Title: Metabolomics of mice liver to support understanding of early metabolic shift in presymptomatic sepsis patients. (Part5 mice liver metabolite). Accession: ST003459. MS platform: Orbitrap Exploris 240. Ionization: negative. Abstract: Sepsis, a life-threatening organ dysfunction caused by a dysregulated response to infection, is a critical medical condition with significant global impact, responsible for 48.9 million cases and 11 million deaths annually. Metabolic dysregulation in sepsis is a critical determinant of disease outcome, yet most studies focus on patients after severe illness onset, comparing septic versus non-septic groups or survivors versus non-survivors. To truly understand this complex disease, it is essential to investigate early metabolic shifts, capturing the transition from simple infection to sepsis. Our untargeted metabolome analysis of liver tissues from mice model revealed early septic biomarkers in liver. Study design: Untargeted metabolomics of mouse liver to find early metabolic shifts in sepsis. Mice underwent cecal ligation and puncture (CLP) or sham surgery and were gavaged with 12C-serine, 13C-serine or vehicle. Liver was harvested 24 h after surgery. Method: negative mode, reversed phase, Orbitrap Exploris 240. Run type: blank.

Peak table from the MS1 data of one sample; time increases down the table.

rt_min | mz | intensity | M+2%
8.85 | 438.129 | 4.9e4 | -
8.85 | 214.926 | 4.1e4 | -
8.85 | 225.890 | 3.3e4 | -
8.85 | 355.849 | 2.7e4 | -
8.86 | 377.161 | 8.9e4 | -
8.86 | 321.872 | 2.9e4 | -
8.87 | 223.901 | 9.2e4 | -
8.87 | 212.921 | 4.3e4 | -
8.87 | 744.784 | 2.6e4 | -
8.88 | 498.785 | 4.4e4 | -
8.88 | 464.803 | 3.5e4 | -
8.88 | 414.851 | 3.0e4 | -
8.88 | 393.894 | 2.9e4 | -
8.89 | 102.934 | 8.5e4 | -
8.89 | 598.854 | 5.0e4 | -
8.89 | 505.801 | 4.7e4 | -
8.89 | 514.893 | 4.2e4 | -
8.89 | 582.881 | 3.5e4 | -
8.89 | 195.854 | 3.2e4 | -
8.89 | 288.936 | 3.0e4 | -
8.90 | 222.901 | 4.6e4 | -
8.90 | 390.872 | 3.3e4 | -
8.92 | 610.810 | 4.3e4 | -
8.92 | 793.691 | 3.4e4 | -
8.93 | 673.742 | 3.6e4 | -
8.93 | 544.819 | 3.6e4 | -
8.93 | 325.907 | 3.6e4 | -
8.94 | 200.859 | 8.2e4 | -
8.94 | 544.997 | 6.0e4 | -
8.94 | 187.873 | 4.7e4 | -
8.94 | 385.163 | 4.2e4 | -
8.94 | 248.922 | 3.3e4 | -
8.94 | 136.906 | 3.1e4 | -
8.94 | 526.809 | 3.1e4 | -
8.94 | 236.920 | 2.6e4 | -
8.95 | 515.131 | 6.4e4 | -
8.95 | 306.859 | 3.7e4 | -
8.95 | 318.798 | 3.4e4 | -
8.95 | 602.765 | 3.1e4 | -
8.95 | 274.960 | 3.1e4 | -
8.95 | 407.879 | 2.9e4 | -
8.95 | 181.907 | 2.8e4 | -
8.95 | 403.850 | 2.8e4 | -
8.95 | 464.164 | 2.3e4 | -
8.96 | 525.087 | 8.9e4 | -
8.96 | 661.062 | 7.3e4 | -
8.96 | 593.074 | 6.5e4 | -
8.96 | 165.894 | 4.8e4 | -
8.96 | 603.030 | 3.8e4 | -
8.96 | 271.874 | 3.8e4 | -
8.96 | 133.904 | 3.8e4 | -
8.96 | 117.000 | 3.6e4 | -
8.96 | 124.891 | 3.6e4 | -
8.96 | 146.884 | 3.5e4 | -
8.96 | 624.707 | 3.4e4 | -
8.96 | 557.871 | 3.4e4 | -
8.96 | 215.862 | 3.2e4 | -
8.96 | 251.938 | 3.2e4 | -
8.96 | 178.960 | 3.1e4 | -
8.96 | 583.118 | 3.1e4 | -
8.96 | 162.934 | 3.0e4 | -
8.96 | 218.868 | 2.9e4 | -
8.96 | 455.787 | 2.9e4 | -
8.96 | 367.877 | 2.6e4 | -
8.96 | 275.879 | 2.5e4 | -
8.96 | 105.017 | 2.3e4 | -
8.97 | 165.844 | 4.3e4 | -
8.97 | 474.781 | 3.6e4 | -
8.97 | 285.853 | 3.4e4 | -
8.97 | 394.817 | 3.1e4 | -
8.97 | 790.695 | 2.7e4 | -
8.97 | 75.009 | 2.7e4 | -
8.97 | 180.919 | 2.6e4 | -
8.98 | 224.909 | 5.8e4 | -
8.98 | 556.817 | 5.1e4 | -
8.98 | 679.705 | 4.2e4 | -
8.98 | 173.876 | 4.2e4 | -
8.98 | 611.717 | 4.2e4 | -
8.98 | 406.862 | 4.0e4 | -
8.98 | 474.193 | 3.9e4 | -
8.98 | 221.842 | 3.6e4 | -
8.98 | 159.009 | 2.5e4 | -
8.99 | 293.179 | 5.4e4 | -
8.99 | 624.754 | 3.8e4 | -
8.99 | 160.893 | 3.8e4 | -
8.99 | 657.749 | 3.6e4 | -
8.99 | 132.923 | 3.2e4 | -
8.99 | 372.901 | 3.1e4 | -
8.99 | 216.870 | 3.1e4 | -
8.99 | 357.922 | 2.7e4 | -
9.00 | 478.777 | 5.4e4 | -
9.00 | 263.866 | 4.2e4 | -
9.00 | 233.890 | 3.3e4 | -
9.00 | 347.841 | 2.6e4 | -
9.01 | 136.984 | 3.7e4 | -
9.01 | 414.851 | 3.5e4 | -
9.01 | 498.103 | 2.9e4 | -
9.01 | 187.842 | 2.5e4 | -
9.02 | 182.902 | 3.7e4 | -
9.04 | 398.887 | 3.8e4 | -
9.04 | 218.952 | 3.4e4 | -
9.05 | 400.069 | 7.7e4 | -
9.05 | 410.098 | 7.6e4 | -
9.05 | 155.897 | 4.7e4 | -
9.05 | 212.921 | 4.7e4 | -
9.05 | 187.889 | 3.3e4 | -
9.05 | 156.895 | 2.6e4 | -
9.06 | 421.079 | 6.1e4 | -
9.06 | 438.178 | 5.5e4 | -
9.06 | 492.167 | 4.7e4 | -
9.06 | 404.954 | 3.5e4 | -
9.06 | 178.904 | 3.0e4 | -
9.06 | 145.925 | 3.0e4 | -
9.07 | 421.188 | 6.8e4 | -
9.07 | 489.175 | 6.2e4 | -
9.07 | 480.140 | 5.3e4 | -
9.07 | 505.244 | 3.8e4 | -
9.07 | 508.135 | 3.8e4 | -
9.07 | 519.779 | 3.3e4 | -
9.07 | 377.892 | 2.6e4 | -
9.07 | 388.890 | 2.3e4 | -
9.08 | 455.188 | 7.6e4 | -
9.08 | 550.125 | 7.2e4 | -
9.08 | 383.221 | 6.0e4 | -
9.08 | 417.208 | 5.7e4 | -
9.08 | 508.086 | 5.5e4 | -
9.08 | 490.169 | 5.1e4 | -
9.08 | 444.166 | 4.7e4 | -
9.08 | 582.136 | 4.7e4 | -
9.08 | 270.971 | 4.4e4 | -
9.08 | 524.775 | 4.1e4 | -
9.08 | 384.874 | 4.0e4 | -
9.08 | 510.083 | 3.9e4 | -
9.08 | 152.978 | 3.7e4 | -
9.08 | 463.891 | 3.5e4 | -
9.08 | 463.151 | 3.5e4 | -
9.08 | 306.908 | 3.3e4 | -
9.08 | 518.164 | 3.0e4 | -
9.08 | 324.908 | 3.0e4 | -
9.08 | 654.806 | 2.9e4 | -
9.08 | 517.780 | 2.9e4 | -
9.09 | 434.137 | 6.3e4 | -
9.09 | 738.022 | 5.5e4 | -
9.09 | 256.868 | 5.4e4 | -
9.09 | 593.100 | 5.2e4 | -
9.09 | 175.961 | 4.7e4 | -
9.09 | 346.864 | 4.0e4 | -
9.09 | 498.106 | 4.0e4 | -
9.09 | 484.135 | 3.4e4 | -
9.09 | 355.849 | 2.9e4 | -
9.09 | 507.835 | 2.7e4 | -
9.10 | 257.920 | 3.9e4 | -
9.10 | 214.926 | 3.0e4 | -
9.10 | 142.944 | 2.7e4 | -
9.11 | 348.839 | 3.3e4 | -
9.11 | 225.890 | 2.9e4 | -
9.11 | 204.897 | 2.6e4 | -
9.11 | 319.890 | 2.5e4 | -
9.12 | 221.940 | 2.4e4 | -
9.13 | 542.249 | 6.9e4 | -
9.13 | 532.220 | 6.6e4 | -
9.13 | 507.876 | 3.9e4 | -
9.13 | 538.825 | 3.2e4 | -
9.13 | 557.871 | 2.8e4 | -
9.13 | 333.865 | 2.7e4 | -
9.14 | 522.193 | 4.6e4 | -
9.14 | 744.785 | 3.6e4 | -
9.14 | 390.872 | 3.2e4 | -
9.14 | 209.928 | 2.3e4 | -
9.16 | 293.179 | 5.8e4 | -
9.16 | 579.811 | 3.5e4 | -
9.16 | 539.826 | 3.4e4 | -
9.16 | 344.864 | 3.1e4 | -
9.16 | 260.902 | 2.8e4 | -
9.16 | 292.883 | 2.7e4 | -
9.17 | 209.919 | 4.6e4 | -
9.17 | 158.939 | 4.1e4 | -
9.17 | 617.767 | 3.5e4 | -
9.17 | 189.940 | 3.1e4 | -
9.17 | 202.929 | 3.0e4 | -
9.17 | 343.893 | 2.9e4 | -
9.17 | 321.872 | 2.8e4 | -
9.17 | 468.817 | 2.7e4 | -
9.17 | 766.695 | 2.7e4 | -
9.17 | 285.853 | 2.6e4 | -
9.18 | 567.157 | 6.3e4 | -
9.18 | 231.871 | 4.4e4 | -
9.18 | 119.033 | 3.1e4 | -
9.18 | 388.889 | 2.9e4 | -
9.18 | 498.850 | 2.7e4 | -
9.19 | 635.145 | 5.7e4 | -
9.19 | 416.151 | 5.2e4 | -
9.19 | 199.887 | 5.1e4 | -
9.19 | 465.214 | 3.9e4 | -
9.19 | 624.707 | 3.7e4 | -
9.19 | 181.907 | 3.4e4 | -
9.19 | 147.942 | 3.3e4 | -
9.19 | 84.991 | 3.3e4 | -
9.19 | 184.890 | 3.1e4 | -
9.19 | 146.884 | 3.1e4 | -
